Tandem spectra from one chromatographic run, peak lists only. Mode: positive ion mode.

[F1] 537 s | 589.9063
133.0856=10000,144.0755=5483,166.0910=2484,177.1107=4597,188.0998=3645,331.1715=1758,333.1869=3726,377.2149=2371,399.2689=1693,413.2766=1726,
421.2412=2017

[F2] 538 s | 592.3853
133.0865=500,144.0730=265,166.0914=225,177.1107=187,188.1001=163,210.1130=148,333.1901=258,427.2971=146,463.2494=164,590.3781=222,
592.3785=10000

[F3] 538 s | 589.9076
133.0857=10000,144.0760=5201,166.0886=6908,175.0959=4218,177.1107=3963,197.2221=4910,283.2591=3999,333.1904=7346,377.2134=5491,419.2192=5018

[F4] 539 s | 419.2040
103.0542=2715,104.0567=711,105.0702=1382,193.1016=1134,211.1092=486,221.0966=1089,224.0864=612,239.1059=5674,239.1467=490,240.1089=621,
317.1539=10000,318.1576=2637,419.2000=7920

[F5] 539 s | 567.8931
122.0601=2258,133.0853=7026,144.0756=6074,177.1112=10000,210.1122=1901,221.1376=3816,309.2809=2150,333.1879=4705,377.2105=5669,378.2208=1791,
419.2205=1652,457.3158=2321

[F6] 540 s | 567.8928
133.0835=7505,144.0762=10000,177.1098=7435,185.1167=5410,188.0995=3199,221.1371=3436,309.2725=2870,333.1880=3012,334.1910=2635,377.2131=4965,
385.2485=3812,501.3253=2495

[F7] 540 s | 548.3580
133.0843=263,144.0768=237,166.0890=200,177.1113=266,188.1022=144,221.1342=168,287.1520=98,289.1646=108,333.1888=351,377.2122=222,
421.2366=101,545.3538=223,545.4015=219,545.8444=153,546.3698=133,548.3517=10000

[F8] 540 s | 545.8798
133.0857=6734,144.0734=3574,164.0698=2831,166.0888=4402,177.1123=5744,188.0986=3264,221.1357=2541,233.0626=2169,333.1893=8718,375.2056=2685,
377.2121=10000,391.1969=2521,421.2355=3700,457.3021=2375,463.2538=2521,464.2485=2479,471.3460=2975,525.2798=2851

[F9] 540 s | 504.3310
133.0836=767,144.0732=618,501.3741=1031,502.3747=1217,504.3245=10000

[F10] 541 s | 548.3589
133.0828=403,144.0774=170,166.0895=270,177.1119=216,188.1012=105,221.1366=140,287.1398=100,289.1554=90,333.1840=169,375.2039=125,
377.2146=151,421.2382=145,427.2910=110,429.2870=135,545.3514=173,545.3950=156,545.8428=398,546.3459=123,546.3954=120,548.3512=10000

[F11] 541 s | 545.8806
133.0846=10000,144.0760=4639,166.0893=3358,177.1123=4153,188.1020=2798,199.0973=1959,221.1378=2696,233.0692=1827,265.1625=2107,289.1643=2504,
333.1884=5938,334.1935=1885,371.2338=1901,377.2154=4111,419.2266=2283,420.2318=2033,421.2354=1885,443.3004=1695,457.3149=1857,463.2477=1577,
525.2807=1945

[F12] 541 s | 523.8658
102.0679=3059,133.0847=10000,144.0751=7686,166.0913=5114,177.1114=7572,188.1031=3315,210.1159=3144,233.0709=3887,289.1616=9720,331.1692=3745,
333.1858=9430,334.1923=3659,375.2035=3030,377.2100=6174,421.2418=3087,435.2153=3631,457.3013=4430

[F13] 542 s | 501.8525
133.0855=10000,375.2113=8548

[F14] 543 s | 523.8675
131.0683=1478,133.0856=10000,144.0755=7515,166.0873=2537,177.1117=7339,178.1135=1317,188.1004=2069,189.0396=1761,221.1404=4619,233.0668=1552,
283.2611=1331,289.1603=2081,333.1874=3782,334.1815=1440,371.2453=1909,375.1952=1331,377.2180=4531,421.2411=1355,481.2633=1355,501.3272=1626

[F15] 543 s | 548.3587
133.0861=548,144.0769=402,333.1828=649,545.3990=1022,545.8552=592,546.3466=478,546.4109=329,548.3516=10000

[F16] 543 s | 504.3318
133.0853=444,144.0771=428,177.1112=242,333.1910=231,377.2133=205,419.2284=262,501.3724=599,501.8212=428,502.3242=302,502.3727=511,
504.3266=10000

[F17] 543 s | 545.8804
144.0744=10000,177.1130=5965,504.3215=6022

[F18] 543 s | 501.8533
133.0846=9920,144.0768=5409,166.0882=6076,177.1110=10000,188.1073=2716,221.1385=3829,233.0671=2266,289.1626=3536,309.1909=3300,331.1761=2247,
333.1880=6893,375.1957=3496,377.2163=6076,419.2197=3009,481.2627=4200,499.3684=2891

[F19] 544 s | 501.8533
133.0855=8260,144.0765=7345,166.0874=4622,177.1110=7070,199.0991=3026,221.1407=4113,240.1147=2040,289.1600=2397,290.1734=2210,333.1875=5829,
375.2047=2549,377.2143=10000,399.2688=2108,413.2886=2193,413.3281=3265,421.2401=2074,427.3011=3196,479.3044=2635,481.2634=2618,499.3649=2262

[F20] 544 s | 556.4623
109.0990=352,199.1326=6816,200.1361=859,215.1296=274,283.2629=10000,284.2661=2759,285.2676=395,297.2816=254,526.3495=226,556.4570=2317

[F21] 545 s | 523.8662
133.0847=10000,144.0756=3452,166.0872=3716,177.1124=5547,178.1159=3687,333.1938=4868,377.2143=3894

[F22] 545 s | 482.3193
133.0856=212,144.0741=204,166.0889=204,177.1108=202,188.1083=135,265.1638=102,277.0951=96,289.1579=197,331.1742=79,333.1853=186,
355.2181=92,377.2130=81,399.2760=82,437.2334=80,457.3145=90,479.3022=270,479.8071=332,480.3089=208,482.3142=10000

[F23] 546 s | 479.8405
133.0845=10000,139.0516=2226,144.0775=6761,166.0900=2321,177.1121=7399,221.1375=3864,233.0683=2771,277.0948=2049,287.1508=1898,310.3087=1570,
333.1887=6678,377.2146=5162,378.2184=2062,413.2975=1516,419.2217=2375,421.2398=1721,437.2401=1898,457.7972=2622,463.2468=1885,471.3317=2226

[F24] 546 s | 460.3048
310.3051=452,331.1662=781,339.3272=576,457.2901=739,457.3519=542,457.7839=700,458.2970=875,460.2993=10000

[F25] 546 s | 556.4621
109.1000=673,199.1316=8750,200.1355=855,283.2628=10000,284.2657=3059,285.2662=380,556.4540=2542

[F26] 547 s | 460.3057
133.0841=468,177.1086=143,188.1008=164,221.1348=175,233.0661=164,289.1630=149,310.3061=211,311.2851=139,333.1851=303,339.3131=149,
375.2032=171,377.2198=140,393.2093=149,420.2500=151,435.7830=226,457.2902=367,457.3518=245,457.7930=378,458.2957=299,458.3491=209,
460.3000=10000

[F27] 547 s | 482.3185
133.0879=402,144.0756=298,166.0903=268,177.1107=428,305.1494=208,333.1902=258,437.2363=216,479.3008=418,479.8099=396,482.3137=10000

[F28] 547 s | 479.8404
133.0842=10000,144.0734=7334,177.1130=3849,188.1044=4541,333.1895=3881,419.2215=3948,437.2204=3453,457.3042=4212

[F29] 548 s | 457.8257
133.0858=8199,144.0762=6860,166.0900=6171,177.1119=9776,217.1021=4370,218.0961=4139,233.0646=5211,277.0949=6016,309.2782=5709,375.1974=6095,
377.2124=10000,435.2709=4828,437.2340=9235

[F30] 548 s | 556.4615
199.1312=7603,200.1338=1444,283.2617=10000,284.2646=2340,340.3225=635

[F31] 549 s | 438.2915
133.0865=735,161.1306=663,177.1066=690,435.2730=840,435.7817=936,438.2865=10000

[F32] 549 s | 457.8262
133.0852=5529,144.0745=10000,177.1111=9956,233.0718=7789,277.0966=6588,339.3301=7358,377.2161=7402

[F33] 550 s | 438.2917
207.0471=634,277.0943=725,435.2848=658,435.7779=1694,438.2858=10000

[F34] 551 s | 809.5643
809.5576=10000

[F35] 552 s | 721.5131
721.5083=10000

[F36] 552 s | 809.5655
809.5606=10000

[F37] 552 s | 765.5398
765.5336=10000

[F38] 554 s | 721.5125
133.0865=101,721.5074=10000

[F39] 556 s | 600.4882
125.0978=659,215.1273=10000,216.1305=989,309.2748=468,311.2943=9736,312.2965=3391,313.2925=424,600.4828=3428

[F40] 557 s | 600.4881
97.1008=242,125.0963=365,215.1270=9595,216.1317=753,311.2935=10000,312.2972=2172,313.2982=385,600.4827=1823

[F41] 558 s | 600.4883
125.0945=448,171.1013=406,215.1268=7539,216.1304=1263,311.2936=10000,312.2953=2329,600.4831=2903

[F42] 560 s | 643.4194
103.0358=334,133.0870=439,643.4141=10000

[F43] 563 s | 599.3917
133.0852=255,144.0778=385,166.0898=240,177.1131=358,215.1252=770,311.2941=734,312.2990=507,333.1886=331,377.2147=269,596.3748=379,
596.8810=312,599.3855=10000

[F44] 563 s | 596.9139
133.0858=10000,144.0760=9019,166.0863=9824,221.1385=6992,311.2933=8613,377.2160=7632,463.2423=6704

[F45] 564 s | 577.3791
133.0847=598,144.0772=443,166.0912=213,377.2118=271,421.2402=181,569.3131=278,574.3727=344,575.3680=236,577.3730=10000

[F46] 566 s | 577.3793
133.0841=784,144.0759=726,166.0901=442,177.1099=983,333.1902=415,574.8762=415,575.3867=430,577.3740=10000

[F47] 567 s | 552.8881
133.0845=7275,144.0745=9621,166.0864=10000,178.1161=4432,188.1047=4924,210.1198=6593,221.1354=7164,333.1851=6215,377.2167=5571

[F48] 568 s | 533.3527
133.0842=181,144.0772=721,166.0903=164,177.1123=477,178.1160=156,188.1008=139,210.1187=166,326.3003=237,333.1917=229,377.2192=253,
419.2212=155,457.3171=160,530.3463=190,530.8461=189,533.3500=10000

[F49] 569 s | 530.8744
133.0854=9287,134.0891=10000,144.0758=9287,166.0903=8721,177.1125=9751,188.1051=4412,221.1408=7119,289.1606=8506,394.3279=4307,427.3104=4236,
529.3640=5127

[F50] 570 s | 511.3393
133.0853=915,144.0775=255,177.1109=597,221.1351=324,289.1585=222,326.3077=270,333.1975=320,397.2741=219,419.2215=247,421.2471=209,
508.3244=272,511.3368=10000

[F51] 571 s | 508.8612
133.0870=4651,144.0757=8271,166.0880=4233,177.1123=10000,375.1993=3037,377.2118=3928,481.2643=3455

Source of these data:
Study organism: Homo sapiens
MS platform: maXis
Material: child mattress dust
Health: no asthma
Dataset: Mattress Dust
Accession: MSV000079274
